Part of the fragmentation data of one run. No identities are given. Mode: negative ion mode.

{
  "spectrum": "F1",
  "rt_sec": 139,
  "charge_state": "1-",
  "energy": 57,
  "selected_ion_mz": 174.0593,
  "peaks": [[99.9260, 0.63], [104.0252, 0.28], [115.9205, 0.41], [116.9283, 0.48], [174.0591, 1.00]]
}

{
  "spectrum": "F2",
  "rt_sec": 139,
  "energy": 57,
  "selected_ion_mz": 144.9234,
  "peaks": [[54.1015, 0.17], [55.4775, 0.16], [57.1414, 0.15], [59.2958, 0.17], [61.5029, 0.14], [80.9958, 0.22], [89.8194, 0.21], [115.9208, 1.00]]
}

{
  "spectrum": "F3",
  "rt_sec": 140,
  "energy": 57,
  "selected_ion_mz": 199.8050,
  "peaks": [[162.8392, 0.83], [164.8361, 0.76], [199.8051, 1.00]]
}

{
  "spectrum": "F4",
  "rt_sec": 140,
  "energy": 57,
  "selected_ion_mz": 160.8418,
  "peaks": [[55.3663, 0.02], [85.9693, 0.02], [105.3971, 0.03], [118.4435, 0.03], [122.5183, 0.03], [160.8421, 1.00]]
}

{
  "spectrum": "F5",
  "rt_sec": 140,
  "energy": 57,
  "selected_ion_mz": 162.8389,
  "peaks": [[61.9882, 0.56], [92.9956, 0.09], [116.9206, 0.05], [118.9925, 0.15], [142.9929, 0.04], [162.8392, 1.00]]
}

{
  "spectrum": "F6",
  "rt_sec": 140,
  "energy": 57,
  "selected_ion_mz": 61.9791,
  "peaks": [[61.9882, 1.00]]
}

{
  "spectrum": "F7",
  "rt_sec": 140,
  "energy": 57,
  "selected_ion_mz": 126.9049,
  "peaks": [[104.9233, 0.01], [116.0555, 0.01], [126.9049, 1.00]]
}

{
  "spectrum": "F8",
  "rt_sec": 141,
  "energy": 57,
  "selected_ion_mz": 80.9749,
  "peaks": [[63.3196, 1.00]]
}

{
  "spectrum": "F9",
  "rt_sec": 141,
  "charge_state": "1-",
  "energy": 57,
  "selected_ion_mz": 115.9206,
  "peaks": [[76.9099, 0.03], [80.0962, 0.04], [99.9258, 0.78], [115.9207, 1.00]]
}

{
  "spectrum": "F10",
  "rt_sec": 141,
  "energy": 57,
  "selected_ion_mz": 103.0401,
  "peaks": [[57.0345, 1.00], [103.0400, 0.90]]
}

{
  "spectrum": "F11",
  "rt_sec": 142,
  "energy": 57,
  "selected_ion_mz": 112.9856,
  "peaks": [[68.9958, 1.00]]
}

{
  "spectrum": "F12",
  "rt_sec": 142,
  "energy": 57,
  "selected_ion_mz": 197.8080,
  "peaks": [[160.8422, 0.36], [162.8391, 1.00], [197.8080, 0.87]]
}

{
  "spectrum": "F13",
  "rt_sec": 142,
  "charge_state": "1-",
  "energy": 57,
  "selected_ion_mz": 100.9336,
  "peaks": [[50.3356, 0.31], [55.6643, 0.31], [69.1989, 0.34], [87.6149, 0.37], [93.2767, 0.36], [100.9336, 1.00]]
}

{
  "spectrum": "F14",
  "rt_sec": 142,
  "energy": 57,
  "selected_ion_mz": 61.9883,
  "peaks": [[61.9882, 1.00]]
}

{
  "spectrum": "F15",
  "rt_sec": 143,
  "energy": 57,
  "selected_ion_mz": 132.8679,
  "peaks": [[84.7234, 0.04], [98.5998, 0.04], [104.9245, 0.06], [115.9210, 0.09], [132.8678, 1.00]]
}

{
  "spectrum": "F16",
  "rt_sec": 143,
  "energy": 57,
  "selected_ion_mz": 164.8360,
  "peaks": [[53.0460, 0.03], [55.0185, 0.03], [143.8791, 0.04], [164.8362, 1.00]]
}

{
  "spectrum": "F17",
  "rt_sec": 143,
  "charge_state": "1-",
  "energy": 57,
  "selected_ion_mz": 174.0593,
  "peaks": [[63.9620, 0.18], [99.9263, 0.27], [116.9291, 0.20], [162.0960, 0.18], [174.0592, 1.00]]
}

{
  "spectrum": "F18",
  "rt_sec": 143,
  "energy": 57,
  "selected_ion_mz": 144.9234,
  "peaks": [[51.9905, 0.10], [80.9955, 0.12], [99.9260, 0.15], [115.9207, 1.00]]
}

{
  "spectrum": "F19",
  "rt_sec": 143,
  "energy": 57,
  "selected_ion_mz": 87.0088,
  "peaks": [[72.5035, 0.60], [87.0089, 1.00]]
}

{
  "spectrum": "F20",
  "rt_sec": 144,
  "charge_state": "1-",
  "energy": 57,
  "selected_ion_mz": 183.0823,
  "peaks": [[52.9958, 0.09], [61.0600, 0.09], [68.9958, 0.37], [94.9168, 0.20], [96.9599, 0.13], [112.9856, 0.29], [139.0758, 0.13], [139.0803, 0.13], [139.0924, 1.00], [183.0820, 0.90]]
}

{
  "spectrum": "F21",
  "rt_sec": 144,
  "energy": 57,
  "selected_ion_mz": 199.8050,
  "peaks": [[162.8391, 0.90], [164.8361, 0.90], [199.8051, 1.00]]
}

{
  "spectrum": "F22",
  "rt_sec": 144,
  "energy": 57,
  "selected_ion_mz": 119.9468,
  "peaks": [[61.9882, 1.00], [67.7131, 0.06], [92.5191, 0.07]]
}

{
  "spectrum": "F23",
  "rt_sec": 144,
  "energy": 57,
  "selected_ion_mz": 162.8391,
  "peaks": [[61.9883, 0.03], [92.9958, 0.05], [107.0609, 0.01], [113.8656, 0.01], [118.9925, 0.06], [142.9924, 0.02], [162.8392, 1.00]]
}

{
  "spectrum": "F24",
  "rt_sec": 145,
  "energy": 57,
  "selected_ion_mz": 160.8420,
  "peaks": [[99.9255, 0.01], [113.9429, 0.01], [116.9283, 0.06], [118.9063, 0.01], [142.9250, 0.01], [160.8421, 1.00]]
}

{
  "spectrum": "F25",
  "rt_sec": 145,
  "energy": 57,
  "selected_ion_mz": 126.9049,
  "peaks": [[57.0757, 0.01], [104.9178, 0.02], [107.0220, 0.01], [115.9445, 0.01], [126.9049, 1.00]]
}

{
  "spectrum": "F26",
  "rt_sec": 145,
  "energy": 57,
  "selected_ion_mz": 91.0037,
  "peaks": [[52.1684, 1.00]]
}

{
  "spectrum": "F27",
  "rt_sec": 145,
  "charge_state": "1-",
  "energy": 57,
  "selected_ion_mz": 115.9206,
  "peaks": [[83.9487, 0.04], [99.9258, 0.61], [114.0193, 0.03], [115.9206, 1.00]]
}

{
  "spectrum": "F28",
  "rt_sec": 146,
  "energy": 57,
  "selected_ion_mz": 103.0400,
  "peaks": [[57.0345, 1.00], [103.0400, 0.82]]
}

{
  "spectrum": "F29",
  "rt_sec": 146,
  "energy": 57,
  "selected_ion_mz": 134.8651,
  "peaks": [[63.6012, 0.03], [74.6720, 0.03], [74.9794, 0.03], [111.7575, 0.03], [119.4901, 0.03], [134.8653, 1.00]]
}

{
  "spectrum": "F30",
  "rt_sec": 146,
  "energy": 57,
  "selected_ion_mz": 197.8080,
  "peaks": [[160.8421, 0.37], [162.8391, 1.00], [197.8080, 0.82]]
}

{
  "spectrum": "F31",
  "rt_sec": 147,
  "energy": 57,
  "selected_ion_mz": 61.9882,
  "peaks": [[61.9882, 1.00]]
}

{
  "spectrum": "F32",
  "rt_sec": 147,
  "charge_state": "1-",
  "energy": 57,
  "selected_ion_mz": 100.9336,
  "peaks": [[68.8988, 0.30], [84.9923, 0.32], [100.9331, 1.00]]
}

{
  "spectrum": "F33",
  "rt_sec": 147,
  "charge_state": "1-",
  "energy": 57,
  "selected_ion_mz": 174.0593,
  "peaks": [[51.0733, 0.18], [99.9259, 0.28], [115.9214, 0.30], [129.0251, 0.22], [174.0591, 1.00]]
}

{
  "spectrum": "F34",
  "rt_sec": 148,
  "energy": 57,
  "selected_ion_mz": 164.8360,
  "peaks": [[97.0555, 0.03], [116.9963, 0.03], [121.0297, 0.03], [164.8362, 1.00]]
}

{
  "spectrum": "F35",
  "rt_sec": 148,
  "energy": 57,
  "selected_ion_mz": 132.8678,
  "peaks": [[56.9999, 0.04], [115.9207, 0.07], [124.1320, 0.04], [132.8678, 1.00]]
}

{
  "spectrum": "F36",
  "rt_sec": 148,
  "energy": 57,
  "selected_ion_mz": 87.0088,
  "peaks": [[87.0088, 1.00]]
}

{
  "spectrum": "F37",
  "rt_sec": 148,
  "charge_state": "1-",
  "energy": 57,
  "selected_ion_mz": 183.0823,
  "peaks": [[139.0924, 0.99], [183.0822, 1.00]]
}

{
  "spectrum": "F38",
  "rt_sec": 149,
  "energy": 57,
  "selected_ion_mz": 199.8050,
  "peaks": [[162.8391, 0.95], [164.8361, 0.89], [199.8050, 1.00]]
}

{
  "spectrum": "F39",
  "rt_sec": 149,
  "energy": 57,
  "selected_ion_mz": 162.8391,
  "peaks": [[92.9957, 0.04], [93.9654, 0.01], [118.9257, 0.01], [118.9925, 0.07], [142.9925, 0.01], [162.8391, 1.00]]
}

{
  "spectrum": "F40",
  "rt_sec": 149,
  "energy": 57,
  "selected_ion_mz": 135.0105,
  "peaks": [[119.9855, 1.00]]
}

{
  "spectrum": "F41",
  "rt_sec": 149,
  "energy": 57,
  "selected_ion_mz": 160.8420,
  "peaks": [[52.0544, 0.01], [90.1261, 0.01], [92.9960, 0.01], [99.9259, 0.03], [116.9285, 0.17], [142.9249, 0.03], [160.8421, 1.00]]
}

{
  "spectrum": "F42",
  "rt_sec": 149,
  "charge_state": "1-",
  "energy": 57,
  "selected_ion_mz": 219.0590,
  "peaks": [[92.9957, 0.46], [98.0677, 0.31], [163.8540, 0.33], [183.0813, 1.00], [198.9821, 0.41]]
}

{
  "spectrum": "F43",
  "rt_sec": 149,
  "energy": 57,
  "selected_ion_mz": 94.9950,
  "peaks": [[51.0617, 0.10], [94.9950, 1.00]]
}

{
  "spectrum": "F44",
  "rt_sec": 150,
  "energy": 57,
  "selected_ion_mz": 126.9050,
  "peaks": [[50.9795, 0.01], [53.0166, 0.01], [55.0673, 0.01], [87.0842, 0.01], [89.8812, 0.01], [126.9049, 1.00]]
}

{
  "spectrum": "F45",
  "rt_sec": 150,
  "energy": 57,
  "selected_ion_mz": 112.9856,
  "peaks": [[68.9958, 1.00]]
}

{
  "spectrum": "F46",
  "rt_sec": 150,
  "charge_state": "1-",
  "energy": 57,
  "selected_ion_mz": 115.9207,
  "peaks": [[50.0910, 0.04], [53.3979, 0.04], [56.4411, 0.04], [66.6604, 0.05], [97.7000, 0.05], [99.9258, 0.68], [115.9206, 1.00]]
}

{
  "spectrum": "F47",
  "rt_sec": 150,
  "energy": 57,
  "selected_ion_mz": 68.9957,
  "peaks": [[54.3249, 0.05], [58.2055, 0.07], [68.9957, 1.00]]
}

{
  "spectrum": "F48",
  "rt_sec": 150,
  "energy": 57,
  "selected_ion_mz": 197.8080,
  "peaks": [[160.8421, 0.38], [162.8391, 1.00], [197.8080, 0.81]]
}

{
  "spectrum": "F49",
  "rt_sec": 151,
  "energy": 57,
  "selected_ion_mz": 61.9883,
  "peaks": [[61.9883, 1.00]]
}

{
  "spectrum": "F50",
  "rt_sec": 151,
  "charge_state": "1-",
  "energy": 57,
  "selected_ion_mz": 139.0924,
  "peaks": [[84.3844, 0.63], [84.8919, 0.65], [88.5750, 0.67], [131.5768, 0.60], [139.0924, 1.00]]
}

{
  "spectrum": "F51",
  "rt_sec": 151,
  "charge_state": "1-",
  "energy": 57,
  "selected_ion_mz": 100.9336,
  "peaks": [[75.1826, 0.38], [89.5273, 0.34], [100.9335, 1.00]]
}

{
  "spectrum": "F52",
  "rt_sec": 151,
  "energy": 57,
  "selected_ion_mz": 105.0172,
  "peaks": [[65.9241, 0.81], [67.9157, 0.92], [71.2430, 0.97], [87.2513, 1.00]]
}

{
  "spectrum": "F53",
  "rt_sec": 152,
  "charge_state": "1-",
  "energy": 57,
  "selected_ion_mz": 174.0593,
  "peaks": [[63.9624, 0.15], [86.0095, 0.16], [99.9257, 0.31], [107.1160, 0.14], [108.0796, 0.17], [115.9208, 0.23], [116.9281, 0.26], [174.0591, 1.00]]
}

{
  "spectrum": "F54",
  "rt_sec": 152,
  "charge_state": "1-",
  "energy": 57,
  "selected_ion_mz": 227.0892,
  "peaks": [[69.8983, 0.17], [92.9960, 1.00], [142.9924, 0.80], [162.9987, 0.74], [165.0717, 0.81], [183.0823, 0.95], [214.7952, 0.19], [227.0897, 0.78]]
}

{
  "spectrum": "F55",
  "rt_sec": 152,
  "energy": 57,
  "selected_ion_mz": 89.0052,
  "peaks": [[58.9194, 0.86], [64.5045, 1.00], [82.4529, 0.90], [83.2326, 0.94]]
}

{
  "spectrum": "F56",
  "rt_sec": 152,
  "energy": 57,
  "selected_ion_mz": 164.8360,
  "peaks": [[116.9960, 0.04], [121.0298, 0.04], [131.0327, 0.03], [164.8361, 1.00]]
}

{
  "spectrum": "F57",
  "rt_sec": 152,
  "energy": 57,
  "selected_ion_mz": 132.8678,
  "peaks": [[83.9845, 0.03], [104.1058, 0.04], [115.9209, 0.13], [130.0604, 0.03], [132.8679, 1.00]]
}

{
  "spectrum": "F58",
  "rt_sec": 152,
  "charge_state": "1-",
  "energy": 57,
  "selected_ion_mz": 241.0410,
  "peaks": [[66.9127, 0.04], [82.0053, 0.04], [116.9961, 0.05], [139.0925, 0.25], [150.9161, 0.05], [154.9934, 0.05], [183.0821, 1.00], [241.0412, 0.22]]
}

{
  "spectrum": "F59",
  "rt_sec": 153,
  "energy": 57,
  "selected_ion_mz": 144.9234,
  "peaks": [[50.1155, 0.16], [60.2951, 0.14], [79.4891, 0.14], [80.9955, 0.28], [86.3430, 0.16], [87.3977, 0.15], [115.9208, 1.00]]
}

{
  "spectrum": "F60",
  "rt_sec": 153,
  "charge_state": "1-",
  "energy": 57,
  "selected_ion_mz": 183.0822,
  "peaks": [[139.0925, 0.89], [183.0823, 1.00]]
}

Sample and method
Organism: Homo sapiens; Rickettsia parkeri
Instrument: Thermo Q Exactive HF hybrid Orbitrap
Treatment: Rickettsia parkeri infection
Strain: A549
Time: 4 days
Material: A549 cells
Sample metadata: genotype: Rickettsia parkeri & human
Data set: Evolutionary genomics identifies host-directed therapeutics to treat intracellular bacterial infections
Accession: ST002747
